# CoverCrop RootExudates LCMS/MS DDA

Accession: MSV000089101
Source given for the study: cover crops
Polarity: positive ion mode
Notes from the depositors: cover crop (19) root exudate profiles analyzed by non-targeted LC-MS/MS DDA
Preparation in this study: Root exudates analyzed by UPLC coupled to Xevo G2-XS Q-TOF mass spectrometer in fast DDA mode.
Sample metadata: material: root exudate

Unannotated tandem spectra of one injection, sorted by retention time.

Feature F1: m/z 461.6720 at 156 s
ions <- data.frame(MZ = c(96.043, 126.056, 128.072, 138.055, 139.058, 144.066, 168.066, 173.092, 186.078, 199.109, 204.084, 204.095, 239.102, 244.129, 262.142, 301.140, 302.135),
  h = c(0.04, 0.23, 0.18, 1.00, 0.05, 0.18, 0.19, 0.48, 0.09, 0.07, 0.08, 0.04, 0.11, 0.04, 0.21, 0.11, 0.21))

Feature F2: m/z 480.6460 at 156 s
ions <- data.frame(MZ = c(126.055, 128.069, 138.055, 144.065, 168.069, 173.087, 186.076, 204.085, 212.078, 244.163, 298.094, 316.161, 319.167, 335.115, 350.111, 356.143, 357.117, 367.076, 379.130, 385.083, 385.099, 385.109, 385.157, 412.127, 429.136, 445.132, 468.123, 469.170),
  h = c(0.34, 0.09, 1.00, 0.28, 0.07, 0.08, 0.09, 0.07, 0.06, 0.07, 0.07, 0.06, 0.07, 0.08, 0.06, 0.06, 0.11, 0.09, 0.22, 0.15, 0.31, 0.09, 0.06, 0.06, 0.07, 0.08, 0.06, 0.09))

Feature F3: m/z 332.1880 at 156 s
ions <- data.frame(MZ = c(58.068, 72.077, 72.085, 82.067, 83.068, 86.098, 93.065, 98.063, 98.096, 101.067, 105.052, 115.054, 134.116, 141.102, 144.101, 167.079, 178.128, 185.166, 185.180, 201.124, 213.111, 214.094, 245.092, 270.133, 270.162, 291.072, 301.125, 315.115),
  h = c(0.06, 0.12, 0.09, 0.07, 0.07, 1.00, 0.06, 0.06, 0.15, 0.14, 0.08, 0.07, 0.07, 0.13, 0.09, 0.08, 0.11, 0.07, 0.07, 0.07, 0.07, 0.09, 0.12, 0.07, 0.09, 0.06, 0.07, 0.07))

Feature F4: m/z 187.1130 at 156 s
ions <- data.frame(MZ = c(69.069, 69.075, 72.049, 79.052, 81.073, 84.081, 86.097, 87.103, 93.043, 103.052, 105.040, 109.050, 110.041, 115.054, 115.062, 117.061, 117.068, 128.071, 128.102, 128.114, 129.115, 144.079, 145.097, 158.057, 158.068, 160.112, 161.024, 173.079),
  h = c(0.06, 0.12, 0.04, 0.06, 0.03, 0.07, 1.00, 0.04, 0.03, 0.04, 0.04, 0.04, 0.06, 0.05, 0.04, 0.06, 0.10, 0.13, 0.07, 0.21, 0.17, 0.04, 0.11, 0.04, 0.11, 0.04, 0.05, 0.04))

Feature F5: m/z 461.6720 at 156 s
ions <- data.frame(MZ = c(126.055, 128.072, 138.055, 139.058, 144.065, 168.066, 173.093, 186.076, 199.111, 204.089, 239.102, 262.140, 301.139, 302.137),
  h = c(0.18, 0.20, 1.00, 0.04, 0.16, 0.21, 0.48, 0.13, 0.06, 0.12, 0.09, 0.15, 0.09, 0.19))

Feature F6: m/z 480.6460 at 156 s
ions <- data.frame(MZ = c(84.044, 84.050, 96.046, 126.056, 128.071, 138.055, 139.057, 144.062, 168.065, 168.073, 186.075, 199.123, 204.088, 239.107, 244.150, 244.160, 253.077, 321.132, 330.083, 344.109, 367.089, 368.133, 379.130, 385.087, 385.101, 429.131, 468.124, 469.133),
  h = c(0.09, 0.13, 0.11, 0.40, 0.18, 1.00, 0.09, 0.14, 0.13, 0.08, 0.17, 0.13, 0.21, 0.11, 0.11, 0.16, 0.10, 0.09, 0.09, 0.08, 0.09, 0.10, 0.15, 0.15, 0.16, 0.10, 0.17, 0.11))

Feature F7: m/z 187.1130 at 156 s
ions <- data.frame(MZ = c(69.067, 69.075, 72.043, 86.097, 87.096, 91.056, 100.960, 100.964, 115.056, 126.098, 128.110, 145.084, 159.109, 172.084, 173.082),
  h = c(0.04, 0.05, 0.05, 1.00, 0.10, 0.06, 0.04, 0.08, 0.04, 0.04, 0.33, 0.04, 0.04, 0.03, 0.07))

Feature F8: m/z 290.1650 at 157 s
ions <- data.frame(MZ = c(71.054, 83.088, 96.043, 98.097, 99.045, 99.053, 111.045, 114.093, 116.108, 122.027, 126.057, 128.069, 143.005, 144.985, 156.136, 156.143, 157.089, 157.143, 172.061, 174.150, 190.073, 198.159, 254.136, 254.145, 272.145, 272.154, 273.154, 274.227),
  h = c(0.10, 0.14, 0.12, 0.78, 0.65, 0.13, 0.52, 0.19, 0.24, 0.12, 0.18, 0.39, 0.10, 0.12, 0.29, 0.26, 0.13, 0.11, 0.27, 1.00, 0.11, 0.18, 0.13, 0.16, 0.24, 0.32, 0.14, 0.10))

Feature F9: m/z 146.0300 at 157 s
ions <- data.frame(MZ = c(72.043, 74.018, 77.039, 78.041, 89.045, 90.050, 91.051, 91.059, 92.058, 103.058, 104.046, 104.054, 106.070, 116.055, 117.055, 117.064, 118.062, 118.071, 119.052, 127.050, 128.049, 128.058, 129.058, 130.066, 131.050, 131.072, 131.081, 144.079),
  h = c(0.09, 0.11, 1.00, 0.23, 0.18, 0.07, 0.75, 0.85, 0.14, 0.08, 0.55, 0.52, 0.09, 0.15, 0.59, 0.27, 0.64, 0.86, 0.09, 0.07, 0.35, 0.11, 0.12, 0.43, 0.12, 0.09, 0.29, 0.21))

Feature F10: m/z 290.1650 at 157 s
ions <- data.frame(MZ = c(70.066, 96.045, 98.095, 99.047, 111.047, 114.092, 116.108, 128.071, 136.076, 141.060, 151.042, 156.137, 157.084, 157.093, 160.060, 172.054, 172.066, 173.063, 174.150, 232.088, 246.147, 254.135, 254.148, 256.137, 272.039, 272.147, 272.160, 273.153),
  h = c(0.12, 0.14, 0.47, 0.28, 1.00, 0.18, 0.34, 0.72, 0.12, 0.14, 0.22, 0.52, 0.21, 0.16, 0.21, 0.15, 0.56, 0.14, 0.60, 0.13, 0.13, 0.29, 0.15, 0.12, 0.12, 0.32, 0.15, 0.20))

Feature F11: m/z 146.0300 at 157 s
ions <- data.frame(MZ = c(77.037, 77.045, 78.041, 87.097, 91.055, 91.063, 91.976, 101.037, 102.039, 103.061, 104.052, 105.045, 105.068, 109.068, 117.047, 117.058, 117.077, 118.062, 118.068, 119.089, 120.084, 128.048, 128.055, 130.069, 131.053, 131.068, 131.077, 132.068),
  h = c(0.31, 0.20, 0.04, 0.03, 1.00, 0.19, 0.03, 0.14, 0.09, 0.18, 0.51, 0.04, 0.03, 0.04, 0.06, 0.46, 0.07, 0.25, 0.50, 0.09, 0.07, 0.21, 0.13, 0.14, 0.03, 0.12, 0.17, 0.04))

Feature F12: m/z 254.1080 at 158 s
ions <- data.frame(MZ = c(93.067, 94.067, 108.080, 111.029, 117.069, 119.059, 129.069, 130.073, 135.088, 136.067, 136.075, 137.084, 138.096, 144.085, 146.099, 149.072, 153.082, 162.092, 164.107, 164.115, 172.080, 192.103, 192.133, 192.144, 193.107, 193.136, 194.122, 209.134),
  h = c(0.07, 0.05, 0.06, 0.08, 0.11, 0.05, 0.14, 0.05, 0.09, 0.10, 0.09, 0.05, 0.07, 0.07, 0.07, 0.16, 0.07, 0.08, 0.39, 0.11, 0.10, 1.00, 0.07, 0.13, 0.18, 0.09, 0.06, 0.09))

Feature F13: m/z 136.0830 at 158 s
ions <- data.frame(MZ = c(79.053, 93.064, 106.064, 106.074, 120.079, 120.093, 121.090, 122.091),
  h = c(0.04, 0.06, 0.19, 0.12, 0.62, 0.08, 1.00, 0.03))

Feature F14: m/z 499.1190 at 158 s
ions <- data.frame(MZ = c(134.033, 147.114, 156.032, 167.031, 169.130, 191.038, 236.108, 237.057, 256.202, 258.135, 258.159, 259.030, 268.161, 294.104, 303.180, 307.014, 319.137, 321.145, 331.099, 331.110, 338.981, 353.058, 364.084, 366.072, 379.059, 391.218, 395.074, 411.223),
  h = c(0.11, 0.08, 0.09, 0.06, 0.09, 0.07, 0.15, 0.09, 0.11, 0.08, 0.07, 0.07, 0.06, 0.15, 0.06, 0.06, 0.08, 0.06, 1.00, 0.42, 0.11, 0.06, 0.07, 0.08, 0.09, 0.07, 0.09, 0.06))

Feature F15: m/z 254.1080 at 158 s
ions <- data.frame(MZ = c(91.055, 96.055, 107.078, 107.088, 109.090, 119.068, 123.048, 127.065, 129.072, 135.076, 135.084, 136.073, 137.080, 138.133, 139.145, 149.074, 154.064, 162.093, 164.103, 164.112, 172.073, 176.109, 179.119, 192.101, 192.113, 192.136, 192.150, 193.113),
  h = c(0.16, 0.14, 0.16, 0.13, 0.19, 0.24, 0.12, 0.27, 0.37, 0.12, 0.15, 0.15, 0.24, 0.24, 0.13, 0.25, 0.17, 0.13, 0.19, 0.22, 0.12, 0.21, 0.12, 1.00, 0.47, 0.20, 0.12, 0.14))

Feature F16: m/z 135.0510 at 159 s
ions <- data.frame(MZ = c(66.044, 66.049, 77.038, 78.048, 79.052, 81.052, 91.055, 93.058, 94.062, 94.067, 104.065, 107.078, 115.052, 116.059, 116.069, 119.040, 120.080, 121.090),
  h = c(0.04, 0.04, 0.39, 0.04, 0.07, 0.03, 0.50, 0.19, 0.04, 0.10, 0.03, 0.04, 0.05, 0.03, 0.05, 0.05, 0.68, 1.00))

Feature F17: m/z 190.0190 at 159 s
ions <- data.frame(MZ = c(89.040, 116.048, 116.056, 117.050, 117.068, 121.060, 121.066, 130.077, 131.091, 132.080, 144.044, 146.095, 147.082, 147.096, 148.086, 148.111, 172.111, 172.125, 174.089, 175.102),
  h = c(0.05, 0.13, 0.15, 0.04, 0.06, 0.04, 0.08, 0.05, 0.05, 0.03, 1.00, 0.12, 0.05, 0.03, 0.04, 0.05, 0.05, 0.05, 0.07, 0.04))

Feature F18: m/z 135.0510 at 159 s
ions <- data.frame(MZ = c(67.047, 77.040, 79.055, 89.032, 91.048, 91.052, 91.058, 93.056, 93.062, 94.026, 94.065, 102.037, 103.047, 103.059, 105.072, 106.063, 107.054, 108.044, 108.064, 108.079, 108.084, 115.055, 118.072, 119.068, 120.081, 121.086, 121.091, 121.099),
  h = c(0.07, 0.37, 0.04, 0.04, 0.08, 0.29, 0.21, 0.04, 0.04, 0.06, 0.08, 0.04, 0.04, 0.04, 0.04, 0.23, 0.09, 0.05, 0.07, 0.08, 0.05, 0.05, 0.10, 0.07, 1.00, 0.22, 0.42, 0.12))

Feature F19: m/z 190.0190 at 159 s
ions <- data.frame(MZ = c(89.039, 91.054, 116.051, 121.069, 129.076, 131.068, 144.044, 145.045, 146.096, 149.109, 158.078, 172.111, 173.101, 176.114),
  h = c(0.04, 0.05, 0.26, 0.08, 0.04, 0.05, 1.00, 0.04, 0.14, 0.03, 0.06, 0.07, 0.04, 0.03))

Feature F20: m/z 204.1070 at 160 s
ions <- data.frame(MZ = c(120.086, 121.088, 130.070, 145.091, 146.097, 147.103, 160.113, 161.113, 162.129, 163.128, 163.136),
  h = c(0.03, 0.07, 0.04, 0.08, 0.22, 0.11, 0.69, 0.07, 1.00, 0.03, 0.06))

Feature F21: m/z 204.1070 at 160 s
ions <- data.frame(MZ = c(110.067, 120.079, 121.090, 130.058, 131.071, 132.081, 144.075, 145.094, 146.096, 146.103, 147.100, 147.107, 159.089, 159.099, 160.111, 161.115, 162.129, 171.100, 187.088),
  h = c(0.03, 0.04, 0.14, 0.05, 0.07, 0.08, 0.06, 0.04, 0.21, 0.09, 0.12, 0.06, 0.03, 0.03, 0.67, 0.05, 1.00, 0.04, 0.03))

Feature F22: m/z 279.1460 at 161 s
ions <- data.frame(MZ = c(72.043, 72.050, 130.087, 146.063, 201.046, 202.045, 202.060),
  h = c(0.11, 0.04, 0.21, 0.10, 1.00, 0.06, 0.03))

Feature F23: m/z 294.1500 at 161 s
ions <- data.frame(MZ = c(82.072, 87.045, 90.056, 104.914, 108.084, 120.049, 120.083, 123.049, 123.063, 130.089, 136.075, 137.083, 145.081, 145.089, 147.086, 165.054, 174.090, 176.060, 176.106, 178.093, 178.130, 192.105, 193.109, 210.040, 234.128, 234.172, 250.145, 276.155),
  h = c(0.14, 0.22, 0.14, 0.15, 0.18, 0.35, 1.00, 0.19, 0.14, 0.20, 0.26, 0.15, 0.15, 0.33, 0.13, 0.12, 0.16, 0.30, 0.63, 0.15, 0.17, 0.13, 0.31, 0.13, 0.16, 0.15, 0.12, 0.15))

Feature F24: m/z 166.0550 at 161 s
ions <- data.frame(MZ = c(77.035, 77.044, 79.055, 79.061, 80.050, 80.055, 81.030, 81.057, 81.071, 81.988, 84.960, 95.067, 95.078, 96.031, 106.072, 107.070, 107.079, 108.079, 114.978, 119.074, 121.072, 121.080, 122.096, 123.071, 124.076, 138.091, 143.002, 160.094),
  h = c(0.06, 0.04, 0.03, 0.10, 0.04, 0.04, 0.08, 0.05, 0.04, 0.05, 1.00, 0.07, 0.07, 0.04, 0.13, 0.09, 0.10, 0.05, 0.05, 0.05, 0.10, 0.07, 0.04, 0.04, 0.04, 0.11, 0.04, 0.06))

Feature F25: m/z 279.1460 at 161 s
ions <- data.frame(MZ = c(72.046, 130.086, 130.094, 146.063, 173.053, 201.046, 202.051),
  h = c(0.22, 0.22, 0.04, 0.13, 0.04, 1.00, 0.10))

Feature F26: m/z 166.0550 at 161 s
ions <- data.frame(MZ = c(72.937, 77.039, 79.061, 80.054, 84.961, 91.059, 93.070, 95.038, 95.049, 95.072, 96.077, 97.061, 103.056, 107.073, 109.089, 113.057, 117.062, 119.076, 120.043, 121.027, 121.067, 121.088, 122.078, 124.097, 125.054, 139.048, 139.057, 166.059),
  h = c(0.04, 0.12, 0.07, 0.04, 1.00, 0.07, 0.04, 0.05, 0.07, 0.04, 0.05, 0.05, 0.06, 0.12, 0.07, 0.07, 0.06, 0.04, 0.04, 0.04, 0.09, 0.04, 0.04, 0.04, 0.04, 0.03, 0.09, 0.09))

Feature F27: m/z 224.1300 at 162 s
ions <- data.frame(MZ = c(80.053, 82.066, 91.058, 94.067, 96.080, 97.969, 103.054, 105.065, 106.066, 107.048, 108.081, 108.997, 113.952, 117.078, 119.082, 119.091, 121.084, 121.104, 122.097, 124.075, 124.111, 133.070, 136.075, 136.113, 138.053, 142.085, 152.071, 152.116),
  h = c(0.12, 1.00, 0.29, 0.12, 0.09, 0.14, 0.10, 0.17, 0.09, 0.20, 0.18, 0.09, 0.19, 0.11, 0.19, 0.09, 0.11, 0.18, 0.25, 0.45, 0.11, 0.12, 0.27, 0.17, 0.14, 0.30, 0.33, 0.11))

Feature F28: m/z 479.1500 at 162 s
ions <- data.frame(MZ = c(138.057, 140.069, 168.063, 171.061, 243.097, 287.110, 287.122, 301.114, 323.180, 331.097, 331.112, 332.099, 333.116, 334.117, 349.110, 380.081, 417.174, 418.173, 418.188, 433.157, 433.171, 433.189, 434.169, 434.189, 436.068, 443.142, 461.159, 462.173),
  h = c(0.09, 0.03, 0.04, 0.10, 0.04, 0.09, 0.07, 0.04, 0.04, 0.62, 0.12, 0.04, 0.50, 0.07, 0.52, 0.04, 0.64, 0.18, 0.04, 0.37, 1.00, 0.19, 0.07, 0.10, 0.04, 0.03, 0.27, 0.07))

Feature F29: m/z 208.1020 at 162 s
ions <- data.frame(MZ = c(84.961, 91.052, 92.996, 93.070, 94.066, 105.071, 108.083, 119.076, 122.089, 122.096, 127.047, 132.079, 134.089, 134.102, 135.105, 136.073, 144.013, 145.084, 147.103, 148.110, 148.117, 162.062, 162.095, 162.125, 178.088, 190.115, 190.124, 191.127),
  h = c(1.00, 0.13, 0.10, 0.11, 0.10, 0.08, 0.07, 0.07, 0.08, 0.08, 0.11, 0.07, 0.10, 0.13, 0.17, 0.18, 0.07, 0.10, 0.08, 0.21, 0.09, 0.10, 0.15, 0.14, 0.10, 0.10, 0.17, 0.16))

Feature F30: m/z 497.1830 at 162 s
ions <- data.frame(MZ = c(84.045, 98.064, 126.056, 138.062, 147.083, 159.083, 168.079, 173.091, 173.175, 176.110, 204.088, 220.025, 246.048, 272.116, 283.116, 288.097, 291.184, 291.198, 298.111, 302.128, 323.120, 351.123, 369.129, 374.168, 435.127, 452.161, 454.226, 480.172),
  h = c(0.07, 0.11, 0.18, 0.09, 0.08, 0.16, 0.09, 0.07, 0.08, 0.10, 0.18, 0.08, 0.07, 0.35, 0.08, 0.11, 0.11, 0.08, 0.12, 0.09, 0.54, 0.45, 1.00, 0.09, 0.07, 0.09, 0.08, 0.17))
